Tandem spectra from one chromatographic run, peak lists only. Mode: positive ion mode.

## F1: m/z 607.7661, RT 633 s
strong (>30%): 117.092 155.080 174.075 175.135 203.096 232.117 249.064 313.202 380.248 389.253 409.272 438.292 447.297 467.314 496.338 505.337 563.379 564.380
medium (5-30%): 331.209 351.229 371.247 409.770

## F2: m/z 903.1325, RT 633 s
strong (>30%): 903.133
medium (5-30%): 117.092 175.135 186.126 389.254 447.298 505.338 563.380 621.422 679.465 737.508 795.550
weak (<5%): 99.082 157.105 157.122 233.178 564.382 622.427 680.468 738.510 853.588 854.593

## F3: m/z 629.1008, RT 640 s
strong (>30%): 629.100
medium (5-30%): 117.093 174.074 317.174 380.250 389.253 438.291 447.295 467.313 505.338 563.380 621.422
weak (<5%): 115.076 157.126 232.114 313.202 409.273 448.299 467.813 496.330 625.507 626.506

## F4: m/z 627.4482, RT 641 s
strong (>30%): 117.092 175.134 203.095 313.201 317.176 380.250 389.255 438.291 447.294 467.313 505.337 563.381 621.420 624.036 625.505
medium (5-30%): 174.074 331.211 371.243 409.271 438.795 448.301 622.422

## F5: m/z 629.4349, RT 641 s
strong (>30%): 629.434
medium (5-30%): 117.092 174.075 175.072 175.135 203.094 232.117 249.067 307.103 317.176 342.226 351.228 380.250 389.256 409.268 438.291 447.297 467.313 496.334 505.335 563.385 621.419

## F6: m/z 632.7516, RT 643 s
strong (>30%): 629.101 629.434 629.770
medium (5-30%): 155.081 174.073 175.071 203.095 204.094 209.034 232.115 247.052 249.064 261.138 307.105 365.151 423.191 481.235 505.337 539.272 563.377 621.421 630.104

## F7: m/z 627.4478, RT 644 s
strong (>30%): 117.092 174.074 175.134 186.125 203.094 232.116 351.226 380.248 389.254 409.270 438.290 447.295 467.313 496.333 505.337 563.380 621.420 622.428 624.035 625.509
medium (5-30%): 371.242 525.355

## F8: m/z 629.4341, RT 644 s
strong (>30%): 629.434
medium (5-30%): 117.092 174.073 203.095 232.116 313.201 371.244 380.249 389.253 409.270 409.771 438.290 438.793 447.296 467.312 496.332 505.336 506.341 525.357 563.380 621.421 622.423

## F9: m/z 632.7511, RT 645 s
strong (>30%): 629.101 629.433 629.767
medium (5-30%): 174.073 203.094 209.033 232.116 247.051 249.065 261.137 365.148 423.189 447.294 481.233 505.339 539.273 563.383 597.314 621.422 630.101 630.438
weak (<5%): 307.106

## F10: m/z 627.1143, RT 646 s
strong (>30%): 117.092 155.080 175.134 186.126 232.117 313.200 380.250 389.254 409.269 438.291 447.294 448.301 467.313 496.332 505.339 506.342 563.381 621.422 624.038
medium (5-30%): 203.095 233.176 351.227

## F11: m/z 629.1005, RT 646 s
strong (>30%): 629.099
medium (5-30%): 117.092 174.074 380.249 389.253 409.270 438.289 447.296 505.336 563.380 621.423
weak (<5%): 157.105 175.134 203.096 232.117 249.064 313.201 331.210 438.792 467.312 496.333 506.339

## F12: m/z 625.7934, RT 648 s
strong (>30%): 622.032 623.035
medium (5-30%): 117.092 175.135 351.229 380.249 389.254 409.271 438.291 447.296 467.313 477.992 505.337 540.008 541.012 563.379 621.422 624.039
weak (<5%): 186.126 331.213 496.333 622.428

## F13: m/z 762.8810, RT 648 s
strong (>30%): 99.081 117.092 157.107 157.123 175.134 186.127 233.176 380.251 389.255 409.270 438.292 447.299 467.315 496.334 496.837 505.339 525.356 554.377 563.380 621.422 679.466 737.504

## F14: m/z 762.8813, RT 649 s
strong (>30%): 99.082 108.088 115.077 117.093 175.136 380.249 389.255 409.270 438.292 438.797 447.295 467.309 467.813 496.333 496.839 505.337 525.353 554.375 563.379 621.423 679.464 737.508

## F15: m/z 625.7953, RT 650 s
strong (>30%): 622.031 623.035
medium (5-30%): 117.092 175.135 313.199 380.249 389.253 438.292 447.296 467.314 477.992 505.336 540.007 541.009 563.379 621.422 624.037
weak (<5%): 393.972 409.270 496.336 558.019 622.428

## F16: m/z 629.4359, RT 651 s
strong (>30%): 629.433
medium (5-30%): 99.083 117.092 175.132 186.125 203.096 307.108 331.213 380.247 389.256 409.271 438.292 447.298 467.310 467.815 496.333 505.339 563.381 621.422 622.426
weak (<5%): 371.244 506.342

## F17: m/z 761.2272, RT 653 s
strong (>30%): 117.092 157.124 175.135 233.176 380.250 380.751 389.253 409.269 438.291 438.796 447.296 467.314 467.817 496.332 496.833 505.337 525.355 554.376 563.382 621.421 679.464 737.505

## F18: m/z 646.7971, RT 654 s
strong (>30%): 117.092 174.072 175.134 186.126 337.107 389.251 409.272 438.294 447.294 496.333 505.341 563.378 621.425
medium (5-30%): 115.077 157.107 233.176 351.224 380.247 467.308 467.814 496.837 506.338

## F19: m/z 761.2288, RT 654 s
strong (>30%): 99.082 117.093 157.125 175.134 233.178 380.249 389.254 409.269 409.774 438.293 438.794 447.297 467.314 467.815 496.334 505.338 525.356 554.374 563.379 621.421 679.459 737.505

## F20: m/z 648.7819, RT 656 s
strong (>30%): 648.781
medium (5-30%): 117.092 174.073 175.134 186.125 331.212 337.107 351.228 380.250 389.255 409.270 438.292 438.795 447.294 448.300 467.314 467.814 496.335 505.338 525.352 563.380 621.423

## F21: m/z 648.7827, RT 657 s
strong (>30%): 648.781
medium (5-30%): 117.093 174.074 175.133 186.125 337.106 371.244 380.249 389.253 409.271 438.293 438.795 447.294 467.312 467.811 496.335 505.338 506.340 525.357 563.380 621.422 622.422

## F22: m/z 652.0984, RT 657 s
strong (>30%): 648.446 648.781 649.115
medium (5-30%): 174.074 203.094 232.118 247.049 249.065 261.136 290.157 307.106 337.107 338.110 539.277 621.422 648.116 649.446 649.782
weak (<5%): 204.092 481.234 505.340 563.381

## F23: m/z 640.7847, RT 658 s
strong (>30%): 99.081 115.076 117.092 157.105 157.124 175.135 233.177 351.227 380.250 389.252 409.269 438.290 447.294 467.313 496.335 505.338 563.380 621.423 638.436
medium (5-30%): 331.211 438.792 622.426

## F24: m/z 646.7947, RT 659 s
strong (>30%): 117.092 175.135 380.250 389.253 409.270 438.293 438.793 447.296 467.312 496.333 505.337 563.380 621.419
medium (5-30%): 174.074 186.127 313.202 351.226 448.300 467.814 525.352 564.382 622.426

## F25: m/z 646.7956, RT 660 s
strong (>30%): 99.082 117.092 157.105 175.135 380.248 389.252 409.271 438.291 438.794 447.296 467.311 467.816 496.333 496.839 505.337 525.356 563.379 621.421 622.425
medium (5-30%): 186.125 233.178 371.244

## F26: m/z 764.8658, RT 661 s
strong (>30%): 764.867
medium (5-30%): 117.092 175.135 380.250 389.252 409.270 438.293 438.792 447.296 467.312 467.815 496.335 496.832 505.337 525.354 525.857 554.378 563.381 583.396 621.423 679.463 737.511

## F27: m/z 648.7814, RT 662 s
strong (>30%): 648.781
medium (5-30%): 117.093 175.135 313.201 331.212 337.106 371.244 380.250 389.254 409.269 409.769 438.293 438.796 447.296 448.298 467.312 496.335 505.336 525.357 563.380 621.422
weak (<5%): 496.836

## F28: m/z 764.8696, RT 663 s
strong (>30%): 764.867
medium (5-30%): 117.092 157.105 175.135 380.250 409.271 409.772 438.290 438.793 447.295 467.312 467.815 496.333 496.836 505.339 525.354 554.377 563.382 583.399 621.421 679.464 737.504

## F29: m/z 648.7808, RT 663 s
strong (>30%): 648.781
medium (5-30%): 117.092 175.134 313.200 331.210 337.105 380.248 389.252 409.269 409.771 429.285 438.290 438.794 447.295 467.311 467.813 496.334 505.335 525.357 563.379 621.421 622.425

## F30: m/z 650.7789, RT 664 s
strong (>30%): 648.112 648.447 648.781
medium (5-30%): 337.107 649.115
weak (<5%): 174.074 203.095 232.116 249.061 365.146 389.252 505.341 563.382 621.422

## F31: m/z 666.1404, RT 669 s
strong (>30%): 117.091 157.124 175.133 186.125 337.273 371.242 380.245 389.254 409.270 438.290 447.297 467.313 496.329 505.338 563.378 621.424 663.471
medium (5-30%): 99.082 233.177 313.202 564.378 622.426

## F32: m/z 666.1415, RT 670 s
strong (>30%): 117.093 157.122 175.135 186.125 215.149 233.177 380.250 389.253 409.268 438.289 447.295 467.312 467.816 496.334 505.337 525.355 563.377 621.423
medium (5-30%): 291.217 313.200 331.211 438.788

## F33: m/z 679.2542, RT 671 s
strong (>30%): 337.108 365.138
medium (5-30%): 338.110 366.141
weak (<5%): 339.113 367.146

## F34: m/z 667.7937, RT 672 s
strong (>30%): 667.794
medium (5-30%): 117.092 175.134 186.125 380.248 389.252 409.269 438.290 447.295 467.311 496.333 505.337 563.380 621.422
weak (<5%): 313.203 331.211 351.230 371.241 409.772 438.790 467.815 525.353

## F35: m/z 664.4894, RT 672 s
strong (>30%): 117.092 175.134 186.126 233.177 351.226 380.248 389.253 409.268 438.292 438.792 447.296 467.312 496.332 505.337 525.354 563.379 621.421
medium (5-30%): 157.122 371.245 467.813 506.344 622.428

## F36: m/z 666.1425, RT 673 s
strong (>30%): 99.082 117.092 157.124 175.135 186.125 233.177 313.199 380.250 389.252 409.269 409.771 438.292 438.791 447.294 467.313 467.815 496.334 505.335 525.353 563.380 621.423 622.426

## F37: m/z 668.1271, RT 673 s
strong (>30%): 668.129
medium (5-30%): 117.092 175.133 186.126 313.202 371.242 380.249 389.254 409.267 438.289 438.794 447.296 467.312 467.815 496.332 496.835 505.337 525.354 554.375 563.381 621.420 622.427

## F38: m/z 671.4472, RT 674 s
strong (>30%): 667.794 668.128 668.463
medium (5-30%): 174.073 232.115 667.455 668.797 669.129
weak (<5%): 203.096 209.030 233.114 249.063 261.137 305.088 307.106 423.189 447.295 481.233 539.274 563.385 621.423 669.463

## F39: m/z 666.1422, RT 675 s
strong (>30%): 117.092 175.134 186.124 233.176 313.200 380.248 389.253 409.270 409.773 438.290 447.295 467.311 496.332 505.336 525.351 563.378 621.421
medium (5-30%): 371.241 438.792 467.814 554.374 622.425

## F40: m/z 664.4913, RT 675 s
strong (>30%): 117.092 175.134 186.126 233.176 351.228 380.248 389.253 409.270 438.291 438.793 447.294 467.313 496.333 505.336 525.353 563.380 621.422
medium (5-30%): 157.105 313.201 331.211 371.242 622.426

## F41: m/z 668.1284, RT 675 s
strong (>30%): 668.127
medium (5-30%): 117.092 175.134 186.126 313.199 351.227 371.242 380.248 389.252 409.268 409.769 438.290 438.792 447.296 467.311 467.814 496.334 505.337 525.353 554.377 563.379 621.422

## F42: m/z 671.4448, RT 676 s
strong (>30%): 667.794 668.127 668.462
medium (5-30%): 667.462 668.796 669.131
weak (<5%): 174.072 175.070 203.095 209.034 232.116 233.116 249.059 365.149 423.189 505.337 539.273 563.376 621.424 655.355 669.462

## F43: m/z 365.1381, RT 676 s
strong (>30%): 365.138
medium (5-30%): 243.097

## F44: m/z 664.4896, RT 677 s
strong (>30%): 117.092 175.134 186.126 233.177 351.228 380.249 389.253 409.271 438.289 438.790 447.296 467.311 467.815 496.335 505.336 525.354 563.380 621.422 622.426
medium (5-30%): 157.105 313.200 448.298

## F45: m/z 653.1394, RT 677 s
strong (>30%): 337.106
medium (5-30%): 87.047 108.087 115.077 117.091 137.108 157.125 166.131 175.135 233.178 338.106 389.253 447.294 505.338 563.383 621.420
weak (<5%): 81.033 99.077 115.966 195.148 448.299 564.376

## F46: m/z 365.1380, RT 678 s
strong (>30%): 365.139
medium (5-30%): 243.102

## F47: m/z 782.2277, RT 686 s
strong (>30%): 117.093 157.123 175.134 233.177 380.248 389.250 409.270 409.771 438.289 438.792 447.295 467.311 467.811 496.335 505.335 525.354 554.375 563.375 621.419 679.463 737.501 738.510

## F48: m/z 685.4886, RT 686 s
strong (>30%): 99.080 115.077 117.091 175.134 186.125 233.175 313.199 351.228 371.245 380.247 389.250 409.272 438.288 447.297 467.310 496.331 496.839 505.341 525.349 563.380 621.417 679.463

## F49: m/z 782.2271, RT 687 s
strong (>30%): 117.093 157.124 175.135 186.126 380.246 380.752 389.252 409.271 438.290 447.295 467.313 467.813 496.333 496.831 505.335 525.353 554.373 554.875 563.377 621.417 679.462 737.502

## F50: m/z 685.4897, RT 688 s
strong (>30%): 117.092 157.105 175.134 186.124 233.175 380.247 389.253 409.267 409.774 438.292 438.794 447.293 467.310 467.812 496.334 505.336 525.352 554.372 563.380 621.419 679.462 680.469

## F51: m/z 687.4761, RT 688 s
strong (>30%): 687.474
medium (5-30%): 117.093 175.134 186.125 233.177 351.230 380.249 389.252 409.270 409.769 438.291 438.792 447.295 467.309 467.816 496.333 505.333 506.338 563.376 621.419 679.466 685.434

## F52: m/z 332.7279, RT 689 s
strong (>30%): 149.060
medium (5-30%): 105.035 150.063 331.213

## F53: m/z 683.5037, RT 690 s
strong (>30%): 117.092 157.123 175.134 186.126 233.177 365.138 366.142 380.248 389.252 409.269 438.292 438.794 447.296 467.311 467.813 496.333 505.335 563.379 621.423 679.462
medium (5-30%): 496.834 554.376

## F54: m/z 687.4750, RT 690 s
strong (>30%): 687.477
medium (5-30%): 117.092 175.133 186.126 313.201 351.226 371.244 380.248 389.252 409.268 409.769 438.290 438.793 447.295 467.310 496.332 496.834 505.337 525.351 563.378 621.420 679.466

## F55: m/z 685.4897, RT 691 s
strong (>30%): 117.092 175.133 186.125 331.212 351.229 371.242 380.248 389.251 409.267 438.291 438.792 447.294 448.298 467.311 467.814 496.334 496.837 505.337 525.351 563.377 621.423 679.462

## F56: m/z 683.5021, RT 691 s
strong (>30%): 99.081 117.092 157.106 175.134 186.125 233.176 380.249 389.254 409.271 409.772 438.292 438.793 447.295 467.310 467.813 496.330 505.338 525.354 563.380 621.421 679.464 680.466

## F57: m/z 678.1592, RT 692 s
strong (>30%): 337.107 365.138
medium (5-30%): 99.081 117.092 175.135 338.109 366.141 371.247 380.752 389.254 409.269 409.774 438.289 447.296 467.313 467.813 496.331 496.841 505.335 525.350 563.378 621.416

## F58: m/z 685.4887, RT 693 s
strong (>30%): 117.093 157.123 175.134 186.125 233.176 351.228 380.247 389.252 409.270 438.291 438.790 447.295 467.311 467.814 496.333 496.836 505.337 525.354 563.379 621.422 622.424 679.462

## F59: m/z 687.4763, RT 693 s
strong (>30%): 687.476
medium (5-30%): 117.091 175.135 313.201 351.228 380.247 389.253 409.269 438.290 438.792 447.294 467.313 467.815 496.333 496.833 505.336 525.352 563.378 621.421 679.462 680.468
weak (<5%): 409.771

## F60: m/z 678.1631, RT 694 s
strong (>30%): 337.106 365.138
medium (5-30%): 117.092 157.124 175.134 186.125 233.178 313.203 338.109 366.140 371.243 380.249 389.253 409.266 438.290 438.791 447.294 467.310 496.331 505.336 563.379 621.421

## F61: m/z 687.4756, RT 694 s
strong (>30%): 687.476
medium (5-30%): 117.092 175.134 351.227 380.248 389.254 409.269 409.773 438.292 438.792 447.296 467.311 467.814 496.333 496.835 505.337 525.354 554.376 563.379 621.422 679.462 680.467

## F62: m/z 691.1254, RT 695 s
strong (>30%): 687.475 687.810 688.144
medium (5-30%): 563.378 687.140 688.475
weak (<5%): 174.074 203.093 232.115 233.114 261.138 305.091 307.110 365.146 447.294 505.336 597.313 621.422 655.356 679.463 687.707 688.809

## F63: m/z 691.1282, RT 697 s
strong (>30%): 687.476 687.809 688.143
medium (5-30%): 687.138 688.480
weak (<5%): 174.074 203.095 232.113 249.061 365.148 423.188 539.277 621.421 679.465 686.805 687.617 688.819

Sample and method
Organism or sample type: Homo sapiens
Acquired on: maXis
Study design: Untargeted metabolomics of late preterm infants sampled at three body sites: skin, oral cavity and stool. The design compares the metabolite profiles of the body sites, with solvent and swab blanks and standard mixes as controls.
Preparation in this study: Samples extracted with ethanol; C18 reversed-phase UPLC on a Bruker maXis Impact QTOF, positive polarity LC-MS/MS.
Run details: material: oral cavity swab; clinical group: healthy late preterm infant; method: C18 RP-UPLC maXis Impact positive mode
